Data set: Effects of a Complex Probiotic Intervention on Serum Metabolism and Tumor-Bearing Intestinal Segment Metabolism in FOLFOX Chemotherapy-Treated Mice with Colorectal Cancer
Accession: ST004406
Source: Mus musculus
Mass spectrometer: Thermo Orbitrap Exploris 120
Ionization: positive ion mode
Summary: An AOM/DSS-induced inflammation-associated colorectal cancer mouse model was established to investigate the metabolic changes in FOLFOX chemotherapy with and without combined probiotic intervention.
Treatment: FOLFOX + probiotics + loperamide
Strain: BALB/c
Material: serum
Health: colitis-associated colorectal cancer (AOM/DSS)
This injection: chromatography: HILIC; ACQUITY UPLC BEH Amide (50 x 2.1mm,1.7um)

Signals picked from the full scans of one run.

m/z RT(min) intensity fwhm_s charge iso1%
132.054 3.80 8.7e4 7 - -
98.975 3.80 7.7e4 17 - -
255.098 3.80 6.6e4 12 - -
188.103 3.80 6.1e4 5 - -
120.066 3.81 1.3e6 14 - -
216.063 3.81 1.3e6 3 - -
334.186 3.81 5.7e5 2 - -
106.050 3.81 5.4e5 13 - -
238.045 3.81 4.7e5 3 - -
359.125 3.81 4.5e5 19 - -
225.207 3.81 4.2e5 103 - -
260.027 3.81 3.7e5 3 - -
151.048 3.81 3.6e5 8 - -
172.083 3.81 2.7e5 4 - -
176.093 3.81 2.7e5 2 - -
190.119 3.81 2.3e5 11 - -
147.069 3.81 2.3e5 9 - -
430.162 3.81 2.1e5 16 1 24
141.077 3.81 1.5e5 37 - -
126.103 3.81 1.2e5 13 - -
446.136 3.81 1.0e5 12 - -
130.056 3.81 1.0e5 7 - -
125.082 3.81 9.8e4 9 - -
85.132 3.81 8.6e4 16 - -
211.144 3.81 7.7e4 5 - -
477.170 3.81 7.3e4 4 - -
213.022 3.81 6.1e4 8 - -
188.035 3.81 5.9e4 9 - -
459.288 3.81 5.7e4 3 - -
96.068 3.81 5.4e4 14 - -
110.108 3.81 5.4e4 12 - -
332.170 3.82 1.9e6 3 1 16
74.096 3.82 8.0e5 92 - -
113.082 3.82 2.4e5 20 - -
147.084 3.82 2.4e5 10 - -
288.087 3.82 1.2e5 19 - -
365.105 3.82 9.2e4 5 - -
176.116 3.82 9.2e4 5 - -
136.062 3.82 8.1e4 21 - -
114.077 3.82 6.8e4 19 - -
208.156 3.82 5.2e4 18 - -
128.954 3.84 2.9e5 20 - -
87.055 3.84 1.3e5 48 - -
388.118 3.84 1.2e5 5 - -
255.065 3.84 8.0e4 4 - -
159.076 3.85 2.2e6 9 1 7
288.144 3.85 1.5e6 3 1 14
276.192 3.85 4.4e5 3 - -
220.067 3.85 3.5e5 8 - -
113.071 3.85 1.7e5 11 - -
115.087 3.85 1.7e5 19 - -
192.098 3.85 1.2e5 9 - -
265.116 3.85 8.4e4 19 - -
177.025 3.85 6.9e4 15 - -
158.165 3.85 6.5e4 19 - -
158.092 3.85 6.3e4 18 - -
177.100 3.85 6.0e4 6 - -
457.162 3.85 6.0e4 17 - -
141.066 3.85 5.9e4 100 - -
181.058 3.85 5.5e4 5 - -
155.043 3.85 5.3e4 11 - -
310.154 3.86 1.5e5 7 2 32
236.041 3.86 6.8e4 9 - -
187.030 3.86 6.0e4 8 - -
178.058 3.86 5.4e4 17 - -
619.301 3.86 5.1e4 3 - -
154.074 3.88 3.0e6 5 - -
214.059 3.88 1.4e6 6 1 6
383.204 3.88 5.8e5 6 1 20
102.055 3.88 4.8e5 14 - -
147.113 3.88 4.2e5 21 - -
136.064 3.88 3.9e5 4 - -
214.006 3.88 2.2e5 6 - -
192.024 3.88 2.1e5 5 - -
89.055 3.88 1.9e5 5 - -
375.099 3.88 1.8e5 19 - -
107.065 3.88 1.3e5 4 - -
382.057 3.88 1.2e5 4 - -
220.020 3.88 1.1e5 5 - -
360.076 3.88 1.1e5 4 - -
388.071 3.88 9.3e4 4 - -
189.135 3.88 8.8e4 19 - -
366.089 3.88 7.6e4 3 - -
389.056 3.88 7.3e4 3 - -
153.071 3.88 6.5e4 4 - -
149.058 3.88 6.2e4 3 - -
229.129 3.88 5.8e4 7 - -
361.060 3.88 5.5e4 3 - -
418.193 3.89 1.5e6 3 - -
357.213 3.89 5.3e5 4 1 17
203.139 3.89 4.2e5 12 1 12
440.175 3.89 3.6e5 3 - -
707.420 3.89 3.2e5 7 1 39
157.061 3.89 1.4e5 6 - -
309.129 3.89 1.2e5 5 1 24
96.056 3.89 1.1e5 20 - -
225.121 3.89 9.1e4 10 - -
312.117 3.89 6.8e4 5 - -
290.135 3.90 4.4e5 6 1 11
334.186 3.92 3.2e6 3 - -
